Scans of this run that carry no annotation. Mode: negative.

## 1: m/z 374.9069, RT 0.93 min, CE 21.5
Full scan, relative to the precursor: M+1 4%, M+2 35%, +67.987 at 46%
96.959 / 8%, 102.955 / 100%, 112.984 / 19%, 170.943 / 17%, 180.972 / 3%, 238.853 / 10%, 238.894 / 4%, 238.931 / 28%, 306.840 / 3%

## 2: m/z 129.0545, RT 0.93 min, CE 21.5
55.017 / 6%, 57.033 / 100%, 61.987 / 14%, 67.017 / 90%, 68.997 / 14%, 73.028 / 9%, 85.028 / 38%, 98.083 / 7%, 99.924 / 7%, 101.023 / 9%, 101.059 / 9%, 129.054 / 80%

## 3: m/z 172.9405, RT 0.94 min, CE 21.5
57.033 / 31%, 59.012 / 9%, 67.017 / 2%, 69.033 / 5%, 71.012 / 47%, 72.992 / 5%, 73.028 / 13%, 83.012 / 8%, 85.028 / 6%, 87.007 / 3%, 96.959 / 20%, 99.007 / 50%, 99.924 / 2%, 104.952 / 53%, 111.007 / 13%, 111.080 / 7%, 112.987 / 69%, 113.060 / 3%, 115.002 / 6%, 115.920 / 3%, 116.927 / 4%, 124.987 / 4%, 128.880 / 3%, 129.018 / 3%, 129.091 / 3%, 129.878 / 7%, 142.997 / 100%, 155.070 / 6%

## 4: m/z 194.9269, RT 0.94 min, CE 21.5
96.959 / 100%, 194.927 / 8%

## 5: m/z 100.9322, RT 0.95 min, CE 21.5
69.881 / 3%, 100.932 / 100%

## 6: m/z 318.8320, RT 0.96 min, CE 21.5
68.994 / 2%, 83.012 / 8%, 89.023 / 33%, 111.008 / 6%, 112.984 / 36%, 139.002 / 7%, 229.035 / 100%, 234.859 / 4%, 260.873 / 91%, 273.024 / 2%, 275.077 / 4%, 318.832 / 20%

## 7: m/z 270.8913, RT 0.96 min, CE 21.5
99.007 / 6%, 111.008 / 3%, 112.985 / 3%, 129.018 / 11%, 173.008 / 10%, 186.929 / 100%, 202.903 / 11%, 233.066 / 12%, 270.891 / 3%

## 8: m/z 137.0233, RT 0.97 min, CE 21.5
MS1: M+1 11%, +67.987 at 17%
93.033 / 6%, 93.044 / 1%, 108.020 / 1%, 109.028 / 1%, 137.023 / 100%

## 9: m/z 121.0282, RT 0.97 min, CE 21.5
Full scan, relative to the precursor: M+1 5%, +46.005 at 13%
121.028 / 100%, 121.071 / 1%

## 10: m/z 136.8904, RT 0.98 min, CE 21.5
93.033 / 10%, 93.044 / 3%, 108.020 / 1%, 109.028 / 1%, 136.891 / 100%

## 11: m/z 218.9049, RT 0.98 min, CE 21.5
57.033 / 20%, 71.012 / 7%, 73.028 / 7%, 83.012 / 5%, 85.028 / 21%, 92.926 / 4%, 96.959 / 74%, 98.954 / 57%, 98.963 / 9%, 99.007 / 72%, 101.023 / 3%, 111.007 / 27%, 112.987 / 14%, 129.018 / 100%, 142.998 / 6%, 145.013 / 3%, 173.008 / 27%, 218.904 / 22%

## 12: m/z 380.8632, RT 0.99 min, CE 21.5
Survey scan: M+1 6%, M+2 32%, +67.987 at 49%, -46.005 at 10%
96.959 / 9%, 162.011 / 3%, 176.900 / 4%, 244.888 / 59%, 254.917 / 3%, 260.873 / 100%, 312.876 / 12%, 320.830 / 3%

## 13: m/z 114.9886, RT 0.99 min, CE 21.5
58.005 / 3%, 59.012 / 3%, 68.994 / 11%, 71.012 / 5%, 71.049 / 6%, 97.930 / 8%, 99.044 / 18%, 99.924 / 100%, 101.059 / 2%

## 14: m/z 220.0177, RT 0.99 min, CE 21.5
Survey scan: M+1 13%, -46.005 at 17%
57.033 / 15%, 58.036 / 13%, 71.012 / 12%, 71.074 / 9%, 71.078 / 18%, 85.028 / 13%, 86.031 / 12%, 92.927 / 14%, 94.924 / 16%, 96.959 / 10%, 98.954 / 31%, 99.007 / 47%, 100.011 / 53%, 111.007 / 13%, 112.011 / 20%, 112.986 / 11%, 113.990 / 13%, 129.018 / 45%, 130.022 / 100%, 149.060 / 18%, 158.884 / 10%, 160.841 / 11%, 174.010 / 32%, 174.024 / 16%, 176.107 / 10%, 177.091 / 10%, 187.888 / 12%, 220.022 / 11%

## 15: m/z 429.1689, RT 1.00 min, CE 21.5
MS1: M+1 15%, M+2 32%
115.002 / 4%, 175.024 / 100%, 205.159 / 3%, 333.171 / 22%, 393.192 / 3%, 429.168 / 15%

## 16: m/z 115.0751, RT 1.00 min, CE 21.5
58.004 / 2%, 59.012 / 2%, 68.994 / 7%, 71.012 / 5%, 71.049 / 7%, 97.930 / 7%, 99.044 / 20%, 99.924 / 100%, 101.059 / 2%, 115.075 / 76%

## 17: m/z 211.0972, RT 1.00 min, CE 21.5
142.997 / 7%, 167.107 / 100%, 168.111 / 2%, 173.008 / 7%, 178.858 / 3%, 193.086 / 3%, 211.097 / 40%

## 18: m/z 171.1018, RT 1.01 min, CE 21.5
59.012 / 1%, 70.932 / 2%, 71.012 / 1%, 83.012 / 5%, 83.049 / 1%, 96.959 / 24%, 99.080 / 3%, 99.924 / 2%, 101.059 / 1%, 102.955 / 50%, 109.064 / 2%, 112.002 / 1%, 115.919 / 3%, 125.096 / 2%, 127.075 / 44%, 127.112 / 7%, 127.956 / 1%, 128.079 / 1%, 134.864 / 2%, 134.894 / 2%, 136.862 / 2%, 136.891 / 2%, 153.091 / 3%, 171.102 / 100%

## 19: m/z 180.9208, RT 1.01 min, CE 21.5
96.959 / 22%, 112.984 / 100%, 149.023 / 7%

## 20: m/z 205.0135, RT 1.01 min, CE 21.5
57.033 / 4%, 59.012 / 2%, 71.012 / 3%, 75.007 / 4%, 83.012 / 3%, 85.028 / 3%, 89.023 / 3%, 99.007 / 13%, 111.007 / 7%, 112.987 / 18%, 115.002 / 4%, 125.872 / 9%, 129.018 / 7%, 131.012 / 4%, 142.924 / 5%, 142.997 / 2%, 145.013 / 4%, 157.862 / 3%, 159.007 / 100%, 159.026 / 16%, 160.935 / 4%, 161.023 / 4%, 161.849 / 7%, 173.008 / 5%, 205.014 / 11%

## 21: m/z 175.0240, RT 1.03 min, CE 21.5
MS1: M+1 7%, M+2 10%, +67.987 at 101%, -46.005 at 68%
59.012 / 11%, 71.012 / 22%, 72.992 / 3%, 73.028 / 2%, 75.007 / 2%, 85.028 / 2%, 87.007 / 15%, 115.002 / 100%, 146.960 / 27%, 175.024 / 77%

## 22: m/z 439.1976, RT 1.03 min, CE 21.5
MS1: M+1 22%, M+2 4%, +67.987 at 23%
115.002 / 5%, 175.024 / 100%, 205.159 / 6%, 333.171 / 22%

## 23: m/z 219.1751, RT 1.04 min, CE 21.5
57.033 / 2%, 69.057 / 4%, 71.012 / 1%, 73.028 / 1%, 83.012 / 1%, 85.028 / 3%, 96.959 / 9%, 98.954 / 8%, 98.963 / 1%, 99.007 / 8%, 111.007 / 3%, 112.986 / 1%, 129.018 / 11%, 173.008 / 3%, 219.175 / 100%

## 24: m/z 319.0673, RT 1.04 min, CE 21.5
68.994 / 6%, 71.078 / 3%, 83.012 / 3%, 89.023 / 13%, 112.984 / 100%, 139.003 / 3%, 229.035 / 45%, 260.873 / 9%, 275.166 / 3%, 319.067 / 12%

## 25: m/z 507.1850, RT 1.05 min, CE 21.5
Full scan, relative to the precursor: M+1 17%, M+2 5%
68.994 / 8%, 112.984 / 100%

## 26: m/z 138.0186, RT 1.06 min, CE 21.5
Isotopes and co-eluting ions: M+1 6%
70.901 / 1%, 108.020 / 13%, 138.018 / 100%

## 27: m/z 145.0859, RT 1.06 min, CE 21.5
69.957 / 3%, 69.962 / 4%, 83.049 / 3%, 99.080 / 14%, 99.924 / 7%, 100.932 / 62%, 101.059 / 7%, 101.932 / 6%, 115.919 / 100%, 116.919 / 9%, 116.927 / 5%, 145.086 / 26%

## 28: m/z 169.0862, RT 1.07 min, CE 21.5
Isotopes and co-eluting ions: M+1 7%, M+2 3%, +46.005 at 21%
125.096 / 100%, 126.099 / 3%, 134.893 / 4%, 169.086 / 31%

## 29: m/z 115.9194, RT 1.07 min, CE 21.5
70.836 / 2%, 99.924 / 12%, 115.919 / 100%

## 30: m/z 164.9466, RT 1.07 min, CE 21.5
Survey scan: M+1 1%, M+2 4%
68.934 / 5%, 96.959 / 100%

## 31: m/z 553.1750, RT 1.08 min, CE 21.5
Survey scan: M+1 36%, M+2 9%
100.932 / 13%, 115.919 / 31%, 158.974 / 100%

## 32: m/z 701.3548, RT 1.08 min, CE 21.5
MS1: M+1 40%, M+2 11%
115.002 / 2%, 175.024 / 4%, 219.175 / 100%, 220.146 / 11%, 235.170 / 60%, 333.171 / 6%

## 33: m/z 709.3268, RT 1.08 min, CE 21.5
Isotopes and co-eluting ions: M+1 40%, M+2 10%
315.127 / 100%

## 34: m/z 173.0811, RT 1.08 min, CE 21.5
57.033 / 13%, 59.012 / 51%, 69.033 / 2%, 71.012 / 15%, 72.992 / 2%, 73.028 / 7%, 83.012 / 3%, 85.028 / 3%, 87.044 / 3%, 99.007 / 15%, 99.924 / 7%, 100.932 / 3%, 111.007 / 4%, 111.080 / 24%, 112.987 / 6%, 114.018 / 18%, 115.919 / 8%, 116.927 / 9%, 127.112 / 21%, 129.091 / 8%, 129.935 / 2%, 131.081 / 2%, 142.998 / 9%, 143.107 / 2%, 155.070 / 4%, 155.107 / 9%, 171.102 / 2%, 173.081 / 100%

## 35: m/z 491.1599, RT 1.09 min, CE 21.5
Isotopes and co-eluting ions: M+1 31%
96.959 / 100%, 149.060 / 3%

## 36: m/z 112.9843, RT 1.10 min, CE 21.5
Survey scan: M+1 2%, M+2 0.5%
68.994 / 100%, 112.984 / 10%

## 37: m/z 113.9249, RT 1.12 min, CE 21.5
68.994 / 28%, 69.998 / 21%, 97.930 / 11%, 113.925 / 100%

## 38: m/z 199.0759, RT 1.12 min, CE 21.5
71.077 / 2%, 71.081 / 1%, 71.084 / 1%, 71.087 / 1%, 93.033 / 41%, 96.925 / 2%, 96.959 / 1%, 98.954 / 2%, 101.059 / 3%, 110.942 / 4%, 116.927 / 8%, 118.925 / 5%, 137.096 / 1%, 142.062 / 1%, 154.894 / 28%, 154.932 / 1%, 155.107 / 11%, 155.892 / 28%, 156.894 / 1%, 162.839 / 1%, 164.835 / 1%, 169.881 / 4%, 170.879 / 2%, 170.892 / 1%, 182.859 / 2%, 199.076 / 100%

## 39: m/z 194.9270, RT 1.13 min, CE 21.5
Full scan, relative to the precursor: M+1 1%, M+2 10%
92.928 / 4%, 96.959 / 100%, 148.917 / 2%, 194.927 / 8%

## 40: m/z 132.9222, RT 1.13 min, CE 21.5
100.932 / 8%, 115.919 / 100%, 116.920 / 4%, 132.922 / 20%

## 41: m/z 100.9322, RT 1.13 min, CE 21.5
57.033 / 1%, 83.929 / 1%, 100.932 / 100%

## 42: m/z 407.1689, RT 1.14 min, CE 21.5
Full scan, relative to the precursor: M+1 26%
68.994 / 7%, 99.924 / 17%, 112.984 / 100%

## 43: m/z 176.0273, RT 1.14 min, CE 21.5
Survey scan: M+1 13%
59.012 / 9%, 60.016 / 3%, 71.012 / 13%, 72.016 / 13%, 86.031 / 2%, 87.007 / 11%, 88.011 / 10%, 96.959 / 9%, 114.027 / 2%, 115.002 / 45%, 115.919 / 4%, 116.006 / 83%, 117.007 / 6%, 146.960 / 4%, 147.964 / 6%, 162.031 / 5%, 176.027 / 100%

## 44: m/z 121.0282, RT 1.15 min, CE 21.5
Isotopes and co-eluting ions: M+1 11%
94.028 / 1%, 121.028 / 100%

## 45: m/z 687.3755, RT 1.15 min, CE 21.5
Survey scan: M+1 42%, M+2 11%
71.012 / 2%, 175.024 / 30%, 221.154 / 15%, 236.105 / 28%, 293.176 / 100%, 333.171 / 3%

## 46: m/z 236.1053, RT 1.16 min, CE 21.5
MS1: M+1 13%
192.115 / 2%, 218.095 / 1%, 236.105 / 100%

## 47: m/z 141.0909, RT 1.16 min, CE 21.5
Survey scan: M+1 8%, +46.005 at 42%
99.080 / 6%, 123.080 / 1%, 141.091 / 100%

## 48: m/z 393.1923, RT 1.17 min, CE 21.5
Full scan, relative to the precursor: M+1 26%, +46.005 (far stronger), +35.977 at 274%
99.924 / 3%, 115.002 / 7%, 116.927 / 4%, 157.013 / 4%, 171.946 / 11%, 175.024 / 100%, 205.159 / 4%, 275.165 / 3%, 313.181 / 3%, 320.072 / 4%, 331.191 / 3%, 333.171 / 12%, 393.190 / 6%

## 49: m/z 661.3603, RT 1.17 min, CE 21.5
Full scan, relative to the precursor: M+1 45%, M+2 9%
59.012 / 28%, 101.059 / 26%, 157.013 / 6%, 175.024 / 63%, 223.170 / 69%, 265.148 / 31%, 266.151 / 18%, 267.162 / 100%, 293.175 / 3%, 333.170 / 4%, 393.193 / 4%

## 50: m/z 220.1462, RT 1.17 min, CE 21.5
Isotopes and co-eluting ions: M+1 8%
69.033 / 1%, 71.049 / 1%, 121.028 / 1%, 134.036 / 1%, 177.091 / 1%, 220.146 / 100%

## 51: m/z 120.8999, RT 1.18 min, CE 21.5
66.063 / 9%, 81.876 / 9%, 98.990 / 10%, 120.900 / 100%

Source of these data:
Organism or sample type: Solanum lycopersicum
MS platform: Thermo Q Exactive Plus Orbitrap
Sample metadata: strain: Moneymaker; method: C30 reversed phase, negative mode; material: roots; treatment: hypoxia (48 h waterlogging); extract: isopropanol/chloroform/methanol lipid extraction
Study: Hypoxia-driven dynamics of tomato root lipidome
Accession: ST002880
